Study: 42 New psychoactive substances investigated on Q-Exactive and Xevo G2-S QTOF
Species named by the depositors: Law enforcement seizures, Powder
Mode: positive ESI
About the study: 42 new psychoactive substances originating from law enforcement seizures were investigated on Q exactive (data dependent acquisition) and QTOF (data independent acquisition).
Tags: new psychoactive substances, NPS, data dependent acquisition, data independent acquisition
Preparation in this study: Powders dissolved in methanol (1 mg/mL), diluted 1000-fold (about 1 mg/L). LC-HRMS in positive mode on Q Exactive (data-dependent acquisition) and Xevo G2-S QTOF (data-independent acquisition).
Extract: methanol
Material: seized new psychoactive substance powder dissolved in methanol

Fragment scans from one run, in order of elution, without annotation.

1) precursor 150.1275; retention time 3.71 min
mz,intensity
82.015,12
86.994,16
89.060,45
100.026,41
105.004,25
118.037,15
128.019,100
129.021,11
146.030,25
150.128,49

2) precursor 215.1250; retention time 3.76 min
mz,intensity
141.028,11
144.083,11
159.104,71
160.107,19
167.032,12
168.039,16
195.077,12
196.070,100
197.073,16
215.126,21

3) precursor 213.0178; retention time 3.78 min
mz,intensity
131.073,10
139.033,10
144.081,12
159.104,100
160.108,12
165.034,11
166.042,21
194.073,97
195.077,15
196.070,47

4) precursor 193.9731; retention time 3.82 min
mz,intensity
89.061,4
128.019,24
129.022,5
130.018,8
131.073,10
144.081,12
159.104,100
160.108,9
165.034,13
166.042,28

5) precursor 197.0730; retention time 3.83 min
mz,intensity
113.965,2
131.075,10
144.083,13
158.099,3
159.104,100
160.110,25
167.033,15
168.039,32
195.077,50
197.074,51

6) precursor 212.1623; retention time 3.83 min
mz,intensity
131.073,10
139.031,12
144.081,13
159.104,100
165.034,11
166.042,20
167.027,10
194.073,96
195.077,15
196.070,34

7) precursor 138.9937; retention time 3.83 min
mz,intensity
56.966,17
103.055,100
104.059,5
138.996,6

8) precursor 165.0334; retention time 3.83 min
mz,intensity
84.960,100
100.026,3
102.971,14
103.056,5
120.982,3
125.988,4
131.073,17
139.031,32
143.997,6
165.034,23

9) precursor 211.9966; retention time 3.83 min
mz,intensity
139.031,11
144.081,11
159.104,85
160.108,10
165.034,12
166.042,21
167.026,9
194.073,100
195.076,16
196.070,12

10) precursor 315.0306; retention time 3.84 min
mz,intensity
166.042,29
210.068,78
212.065,15
256.966,11
290.000,100
291.003,14
292.000,28
292.021,74
293.019,11
294.014,73

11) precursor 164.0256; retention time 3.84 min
mz,intensity
59.050,1
82.015,2
84.961,1
100.026,12
101.027,1
118.037,5
130.067,4
131.075,44
148.077,1
164.029,100

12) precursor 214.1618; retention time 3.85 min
mz,intensity
144.083,13
159.104,100
160.108,29
166.042,14
168.039,18
194.073,51
195.076,24
196.070,76
197.073,13
212.084,31

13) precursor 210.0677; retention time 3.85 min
mz,intensity
72.081,3
131.072,7
139.030,13
144.079,11
158.095,2
159.103,90
165.032,12
166.040,25
167.024,13
194.071,100

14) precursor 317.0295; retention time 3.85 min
mz,intensity
166.042,30
210.068,52
212.065,30
258.964,15
290.000,43
291.003,14
292.003,83
292.032,17
294.016,100
296.011,16

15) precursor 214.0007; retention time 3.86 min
mz,intensity
131.073,9
144.081,16
159.104,100
160.108,20
166.042,13
168.039,13
194.073,64
195.076,17
196.070,61
212.083,31

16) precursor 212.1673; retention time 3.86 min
mz,intensity
131.073,11
139.031,14
144.083,13
159.104,97
160.108,13
165.034,11
166.042,23
194.073,100
195.076,15
196.070,31

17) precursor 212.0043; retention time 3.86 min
mz,intensity
131.073,10
139.031,11
144.081,13
159.104,90
160.108,11
165.034,11
166.042,23
194.073,100
195.076,14
196.073,20

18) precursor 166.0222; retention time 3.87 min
mz,intensity
84.960,100
102.971,14
103.056,5
120.983,3
125.986,5
131.073,10
139.031,27
143.997,5
164.026,7
166.025,4

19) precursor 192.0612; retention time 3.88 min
mz,intensity
100.025,9
110.009,8
128.019,67
129.020,10
130.017,8
144.081,11
146.030,15
159.104,100
165.034,14
166.042,28

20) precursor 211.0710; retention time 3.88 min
mz,intensity
131.073,6
139.033,9
144.083,9
159.104,72
160.108,6
165.034,10
166.042,20
167.026,10
194.073,100
195.077,9

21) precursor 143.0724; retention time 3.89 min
mz,intensity
59.061,4
62.930,13
70.013,3
79.019,18
84.960,5
88.024,17
103.055,3
103.956,7
120.024,4
121.966,100

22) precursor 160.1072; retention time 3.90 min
mz,intensity
72.046,3
72.082,19
84.960,11
90.977,12
144.081,100
145.084,13
158.096,23
160.108,18

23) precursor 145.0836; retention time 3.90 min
mz,intensity
62.930,17
64.928,5
79.018,4
84.960,2
88.024,4
103.957,7
105.955,3
121.966,100
122.970,2
123.964,41

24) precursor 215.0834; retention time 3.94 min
mz,intensity
141.028,9
144.083,11
159.104,65
160.108,19
167.031,11
168.039,19
195.076,14
196.070,100
197.074,13
215.084,9

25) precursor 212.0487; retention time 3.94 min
mz,intensity
131.073,8
139.031,10
144.081,10
159.104,87
165.034,11
166.042,19
167.027,10
194.073,100
195.076,15
196.070,21

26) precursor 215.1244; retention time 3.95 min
mz,intensity
141.028,12
144.081,12
159.104,70
160.108,20
167.031,11
168.039,20
169.025,10
195.076,13
196.070,100
197.074,15

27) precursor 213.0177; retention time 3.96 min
mz,intensity
139.031,12
144.081,15
159.104,100
160.108,10
165.034,11
166.042,17
168.039,8
194.073,90
195.076,16
196.070,48

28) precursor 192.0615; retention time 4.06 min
mz,intensity
59.050,4
86.994,7
100.025,16
105.005,8
110.010,12
128.019,100
129.022,17
130.018,12
146.030,22
151.036,6

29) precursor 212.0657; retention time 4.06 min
mz,intensity
139.031,10
144.081,12
159.104,85
160.108,10
165.034,10
166.042,20
167.026,11
194.073,100
195.076,14
196.070,26

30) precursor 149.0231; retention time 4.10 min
mz,intensity
64.928,22
89.060,19
100.025,22
105.004,13
110.009,8
118.036,8
123.965,100
128.019,66
146.032,15
149.025,13

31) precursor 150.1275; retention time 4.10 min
mz,intensity
82.015,10
86.994,15
89.060,38
100.025,41
105.004,24
110.010,11
118.035,18
128.019,100
146.030,23
150.128,47

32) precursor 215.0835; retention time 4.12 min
mz,intensity
144.081,10
159.104,67
160.108,24
167.033,13
168.039,20
169.023,13
195.076,13
196.070,100
197.074,17
215.084,12

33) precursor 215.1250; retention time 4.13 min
mz,intensity
141.028,13
144.083,14
159.104,73
160.108,25
167.033,15
168.039,19
195.077,14
196.070,100
197.074,18
215.125,24

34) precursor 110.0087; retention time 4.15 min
mz,intensity
67.055,72
69.046,52
70.066,49
84.046,45
95.118,30
97.938,28
108.082,100

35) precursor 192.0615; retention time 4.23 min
mz,intensity
86.994,7
100.025,15
105.004,7
110.010,12
118.035,6
128.019,100
129.022,18
130.018,11
146.030,24
151.036,6

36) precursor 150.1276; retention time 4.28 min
mz,intensity
86.994,14
89.060,42
100.025,38
105.004,23
110.010,11
118.035,18
128.019,100
129.021,11
146.030,28
150.128,55

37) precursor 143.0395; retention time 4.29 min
mz,intensity
59.061,5
62.930,13
70.014,2
79.019,10
84.960,3
88.024,7
100.113,3
103.957,7
120.025,4
121.966,100

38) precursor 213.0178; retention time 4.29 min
mz,intensity
84.960,18
88.953,16
139.031,11
144.081,14
159.104,100
160.108,12
166.042,22
194.073,100
195.077,15
196.070,43

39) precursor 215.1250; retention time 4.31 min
mz,intensity
84.961,17
141.028,22
155.073,14
159.104,100
160.108,26
167.033,18
168.039,28
195.079,16
196.070,94
215.129,39

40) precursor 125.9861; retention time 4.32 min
mz,intensity
58.066,4
81.071,5
83.061,4
84.960,29
124.041,7
124.078,15
124.087,100

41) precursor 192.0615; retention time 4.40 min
mz,intensity
59.050,5
86.994,7
100.025,16
105.004,7
110.009,12
128.019,100
129.022,15
130.017,12
146.030,24
151.036,6

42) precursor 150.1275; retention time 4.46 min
mz,intensity
82.015,11
86.994,14
89.060,43
100.025,42
105.005,20
110.010,11
118.035,18
128.019,100
146.030,25
150.128,54

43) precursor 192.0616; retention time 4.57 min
mz,intensity
82.015,5
86.994,7
100.025,16
105.005,7
110.010,13
128.019,100
129.022,16
130.019,11
146.030,24
151.036,7

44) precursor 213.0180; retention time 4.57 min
mz,intensity
84.960,38
88.953,37
139.033,11
143.997,13
144.083,13
159.104,100
166.042,18
194.073,98
195.077,14
196.070,49

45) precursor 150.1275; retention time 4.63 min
mz,intensity
86.993,14
89.060,35
100.025,37
105.004,22
110.010,11
118.035,13
128.019,100
129.022,11
146.030,25
150.128,60

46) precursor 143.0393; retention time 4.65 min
mz,intensity
59.061,5
62.930,12
70.014,2
79.018,12
84.960,3
88.024,10
100.112,2
103.957,8
120.024,4
121.966,100

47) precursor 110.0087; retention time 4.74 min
mz,intensity
67.055,47
69.046,63
70.066,50
92.113,31
108.082,100

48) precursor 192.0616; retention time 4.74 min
mz,intensity
82.014,6
86.994,7
100.025,14
105.004,6
110.009,11
128.019,100
129.020,15
130.017,12
146.030,23
151.035,6

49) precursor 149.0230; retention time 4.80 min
mz,intensity
64.928,25
89.060,15
100.025,21
105.004,11
118.035,9
123.965,100
128.019,51
146.030,12
146.980,8
149.023,9

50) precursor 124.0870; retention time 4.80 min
mz,intensity
56.966,3
79.019,11
83.062,3
84.961,7
88.024,14
96.046,2
106.066,2
122.097,70
124.087,100

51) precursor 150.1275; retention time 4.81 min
mz,intensity
82.014,11
86.993,16
89.060,43
100.025,54
105.004,29
110.010,11
118.035,21
128.019,100
146.030,28
150.128,62

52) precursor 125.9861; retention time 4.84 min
mz,intensity
58.066,5
80.966,3
81.046,3
81.071,4
83.062,4
84.961,22
96.046,3
124.078,17
124.089,100

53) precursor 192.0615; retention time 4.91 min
mz,intensity
82.014,5
86.994,6
100.025,14
105.004,8
110.010,13
128.019,100
129.022,16
130.018,12
146.030,23
151.036,6

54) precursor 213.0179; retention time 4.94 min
mz,intensity
84.960,77
88.076,24
88.953,90
143.997,28
147.990,25
159.107,100
166.044,19
194.073,94
195.080,18
196.070,38

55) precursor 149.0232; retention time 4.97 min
mz,intensity
64.928,23
86.994,6
89.061,13
100.026,16
105.005,8
123.965,100
128.019,47
146.030,12
146.982,6
149.024,8

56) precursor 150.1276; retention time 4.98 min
mz,intensity
82.014,11
86.994,13
89.060,44
100.025,44
105.004,22
118.035,18
128.019,100
134.060,12
146.030,28
150.128,70

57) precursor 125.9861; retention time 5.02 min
mz,intensity
58.066,3
81.071,7
83.062,5
84.960,25
102.972,4
118.042,3
124.040,6
124.078,15
124.087,100

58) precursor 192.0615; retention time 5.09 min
mz,intensity
82.014,5
86.994,7
100.025,14
105.004,7
110.010,13
128.019,100
129.022,17
130.018,12
146.030,24
151.036,7

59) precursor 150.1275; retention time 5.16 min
mz,intensity
86.993,13
89.060,43
100.025,43
105.004,24
110.009,11
118.035,15
128.020,100
129.021,10
146.030,22
150.128,72

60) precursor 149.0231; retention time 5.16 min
mz,intensity
64.928,22
86.993,6
89.060,12
100.025,17
105.004,6
118.035,7
123.965,100
128.019,42
146.030,11
149.023,9

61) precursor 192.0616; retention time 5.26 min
mz,intensity
86.994,7
100.025,17
105.004,7
110.010,11
118.035,5
128.019,100
129.022,16
130.019,12
146.030,24
151.036,7

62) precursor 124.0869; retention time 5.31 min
mz,intensity
56.966,7
70.014,2
79.019,12
81.071,2
83.062,3
84.961,6
88.024,16
96.045,2
122.097,65
124.087,100

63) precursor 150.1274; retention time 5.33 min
mz,intensity
86.993,13
89.060,43
100.025,39
105.004,24
118.035,16
128.019,100
129.021,10
134.060,13
146.030,30
150.128,75

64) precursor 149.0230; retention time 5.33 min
mz,intensity
64.928,23
89.060,14
100.025,15
105.004,6
105.955,6
118.037,7
123.965,100
128.019,42
146.030,12
149.023,8

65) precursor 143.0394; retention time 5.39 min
mz,intensity
59.061,3
62.930,14
70.013,3
79.018,17
88.024,13
100.112,3
103.957,8
120.024,3
121.966,100

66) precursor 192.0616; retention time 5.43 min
mz,intensity
82.014,6
86.994,8
100.025,17
105.005,8
110.010,13
128.019,100
129.022,17
130.018,11
146.030,25
151.036,7

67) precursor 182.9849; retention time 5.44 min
mz,intensity
84.960,100
98.985,21
102.971,20
113.964,59
125.988,7
127.017,9
131.974,25
141.959,10
143.997,23
159.969,16

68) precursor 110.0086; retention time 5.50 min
mz,intensity
67.056,27
69.046,34
70.066,29
108.082,100

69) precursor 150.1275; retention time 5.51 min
mz,intensity
82.014,12
86.994,14
89.060,44
100.025,41
105.004,17
110.010,13
118.035,19
128.019,100
146.030,25
150.128,76

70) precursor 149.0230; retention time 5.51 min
mz,intensity
64.928,25
89.061,12
100.025,15
105.004,9
118.037,6
123.965,100
128.019,41
146.030,11
146.981,8
149.025,7

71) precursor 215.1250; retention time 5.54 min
mz,intensity
84.961,49
88.077,14
92.950,22
111.045,8
143.998,8
155.072,26
159.106,13
173.083,23
196.072,11
215.125,100

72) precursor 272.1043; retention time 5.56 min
mz,intensity
58.066,14
90.977,3
91.884,3
100.113,4
138.994,100
139.999,13
140.992,31
208.957,10
240.082,18

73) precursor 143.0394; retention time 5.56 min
mz,intensity
59.061,3
62.930,14
70.014,3
79.019,16
88.024,12
100.114,2
103.956,7
120.024,2
121.966,100

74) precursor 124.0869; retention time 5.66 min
mz,intensity
56.966,5
79.019,10
81.071,1
83.062,2
84.961,7
88.024,15
95.087,1
106.067,3
122.097,66
124.087,100

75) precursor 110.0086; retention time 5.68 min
mz,intensity
58.956,20
67.055,29
70.066,100
108.082,98

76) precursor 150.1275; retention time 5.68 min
mz,intensity
82.015,14
86.994,15
89.060,46
100.025,46
105.004,25
110.010,13
118.035,18
128.019,100
146.030,27
150.128,71

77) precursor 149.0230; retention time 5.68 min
mz,intensity
64.928,23
86.994,7
89.060,13
100.025,17
105.004,7
118.035,6
123.965,100
128.019,35
146.030,10
146.980,6

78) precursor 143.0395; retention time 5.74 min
mz,intensity
59.061,4
62.930,13
70.014,4
79.019,19
88.024,17
100.113,3
103.957,8
120.025,2
121.966,100

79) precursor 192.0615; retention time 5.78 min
mz,intensity
82.014,7
86.994,7
100.025,15
105.004,8
110.009,12
128.019,100
129.020,16
130.017,11
146.030,23
151.036,7

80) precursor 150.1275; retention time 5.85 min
mz,intensity
86.993,16
89.060,40
100.025,37
105.004,22
110.010,10
118.035,14
128.019,100
134.060,11
146.030,22
150.128,77

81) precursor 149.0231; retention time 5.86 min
mz,intensity
64.928,23
89.060,9
100.026,13
105.004,7
105.955,6
118.035,7
123.965,100
124.969,6
128.020,39
146.030,9

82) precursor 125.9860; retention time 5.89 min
mz,intensity
58.066,5
79.056,3
81.071,4
83.061,4
84.961,19
85.945,3
124.089,100

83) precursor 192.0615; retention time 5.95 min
mz,intensity
82.015,6
86.994,7
100.025,16
105.004,8
110.009,12
128.019,100
129.022,16
130.017,12
146.030,22
151.035,8

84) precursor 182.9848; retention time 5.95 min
mz,intensity
84.960,100
98.985,25
102.971,18
113.964,67
125.986,11
127.017,10
131.974,25
141.960,13
143.997,22
159.971,19

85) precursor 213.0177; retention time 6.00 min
mz,intensity
84.960,90
88.076,30
88.953,100
102.972,17
106.965,19
125.988,22
143.997,25
147.990,27
159.104,27
194.073,30

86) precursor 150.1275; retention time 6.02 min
mz,intensity
82.015,11
86.994,14
89.060,44
100.026,40
105.004,23
118.035,19
128.019,100
134.062,11
146.032,31
150.128,82

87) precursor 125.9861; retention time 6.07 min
mz,intensity
58.066,12
81.071,4
83.062,4
84.960,23
88.027,2
96.882,3
124.040,3
124.087,100

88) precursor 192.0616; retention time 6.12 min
mz,intensity
82.014,5
86.994,7
100.025,14
105.004,7
110.009,12
128.019,100
129.022,17
130.017,12
146.030,24
151.036,8

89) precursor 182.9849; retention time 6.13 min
mz,intensity
72.938,8
84.960,100
98.985,23
102.971,21
113.964,63
127.017,9
131.974,25
141.961,10
143.997,20
159.971,16

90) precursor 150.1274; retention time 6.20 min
mz,intensity
82.014,12
86.993,16
89.060,44
100.025,38
105.004,23
118.035,18
128.019,100
129.022,10
146.030,25
150.128,83

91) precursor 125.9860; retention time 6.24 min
mz,intensity
58.066,3
81.071,4
82.067,3
84.961,13
85.030,3
102.971,3
124.041,3
124.078,16
124.089,100

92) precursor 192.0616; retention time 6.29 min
mz,intensity
82.015,5
86.994,6
100.026,16
105.004,8
110.010,12
128.019,100
129.022,16
130.019,12
146.030,23
151.035,7

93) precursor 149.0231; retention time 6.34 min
mz,intensity
64.928,23
89.060,9
100.026,11
105.004,7
105.954,5
123.965,100
128.019,28
146.030,7
146.982,6
149.023,5

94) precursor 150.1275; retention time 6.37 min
mz,intensity
82.014,10
86.993,16
89.060,40
100.025,47
105.005,21
110.009,11
118.035,16
128.019,100
146.030,24
150.128,88

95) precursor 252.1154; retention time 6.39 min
mz,intensity
59.050,7
84.961,7
131.073,19
159.104,19
168.039,12
222.076,9
223.081,50
224.087,7
250.119,80
252.116,100

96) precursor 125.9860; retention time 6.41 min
mz,intensity
58.066,4
78.047,3
81.071,5
82.961,3
83.062,3
84.960,23
102.031,2
109.077,4
124.041,3
124.087,100

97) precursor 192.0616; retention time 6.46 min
mz,intensity
82.015,5
86.994,6
100.025,16
105.004,7
110.010,12
128.019,100
129.022,15
130.018,12
146.030,23
151.035,7

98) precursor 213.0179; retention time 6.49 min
mz,intensity
84.960,78
88.077,21
88.953,100
106.964,11
125.988,15
143.997,22
147.990,28
159.104,24
194.076,25
196.072,12

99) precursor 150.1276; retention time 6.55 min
mz,intensity
82.014,11
86.993,16
89.060,39
100.025,36
105.004,20
118.035,18
128.019,100
134.060,12
146.030,24
150.128,87

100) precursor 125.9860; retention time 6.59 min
mz,intensity
54.009,2
58.066,3
80.885,3
81.071,5
83.062,3
84.960,19
109.078,3
124.078,13
124.089,100

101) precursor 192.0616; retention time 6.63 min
mz,intensity
86.994,8
100.025,15
105.004,6
110.009,13
118.035,5
128.019,100
129.022,16
130.018,12
146.030,23
151.035,8

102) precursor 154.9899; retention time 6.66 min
mz,intensity
56.966,4
58.066,5
84.082,18
90.949,4
97.067,4
111.092,100
113.965,6
114.093,6
130.018,4
131.976,5

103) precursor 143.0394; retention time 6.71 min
mz,intensity
59.061,3
62.930,13
70.013,3
79.019,14
88.024,10
100.114,3
103.957,7
121.966,100

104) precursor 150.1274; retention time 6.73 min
mz,intensity
82.014,10
89.060,36
100.026,35
105.004,20
110.009,11
118.035,15
128.019,100
134.060,12
146.030,24
150.128,92

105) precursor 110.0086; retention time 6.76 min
mz,intensity
67.055,23
69.046,85
70.066,76
108.082,100

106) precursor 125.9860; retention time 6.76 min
mz,intensity
58.066,2
67.056,2
81.071,6
84.961,14
122.901,2
124.040,2
124.078,14
124.087,100

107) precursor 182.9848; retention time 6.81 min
mz,intensity
84.960,100
98.985,20
102.971,17
113.964,68
125.988,10
127.017,9
131.974,32
141.959,16
143.997,18
159.969,16

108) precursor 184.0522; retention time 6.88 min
mz,intensity
84.960,100
98.985,9
102.971,21
113.964,25
121.966,11
125.986,13
131.974,14
138.994,21
143.997,22
184.053,27

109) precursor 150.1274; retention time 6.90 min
mz,intensity
82.014,12
86.993,15
89.060,38
100.025,42
105.004,22
110.010,14
118.037,16
128.019,100
146.030,25
150.128,95

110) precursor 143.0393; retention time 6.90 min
mz,intensity
59.061,3
62.930,15
79.018,11
88.024,9
100.113,2
103.957,8
120.024,2
121.966,100

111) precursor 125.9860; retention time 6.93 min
mz,intensity
58.066,4
81.067,2
81.071,4
83.062,4
84.961,16
109.077,3
124.041,4
124.087,100

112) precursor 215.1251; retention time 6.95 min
mz,intensity
84.961,36
88.077,10
88.954,7
92.951,14
111.045,8
132.904,7
155.072,11
173.083,24
213.148,7
215.126,100

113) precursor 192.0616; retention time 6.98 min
mz,intensity
82.014,6
86.994,8
100.025,16
105.004,7
110.010,13
128.019,100
129.022,16
130.019,11
146.030,23
151.035,8

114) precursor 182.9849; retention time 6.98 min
mz,intensity
84.960,100
98.986,19
102.972,18
113.964,53
125.988,10
127.017,7
131.974,18
141.961,10
143.997,21
159.969,15

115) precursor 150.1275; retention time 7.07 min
mz,intensity
82.015,12
86.994,15
89.060,39
100.025,37
105.004,23
118.035,16
128.019,100
134.060,10
146.030,25
150.128,94

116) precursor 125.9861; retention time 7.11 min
mz,intensity
58.066,4
81.071,5
83.062,3
84.961,21
124.087,100

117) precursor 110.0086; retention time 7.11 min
mz,intensity
69.046,24
70.067,63
108.082,100

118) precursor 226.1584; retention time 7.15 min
mz,intensity
84.961,18
90.977,85
100.113,5
113.964,17
141.960,11
143.998,9
158.965,4
159.971,10
162.009,14
226.159,100
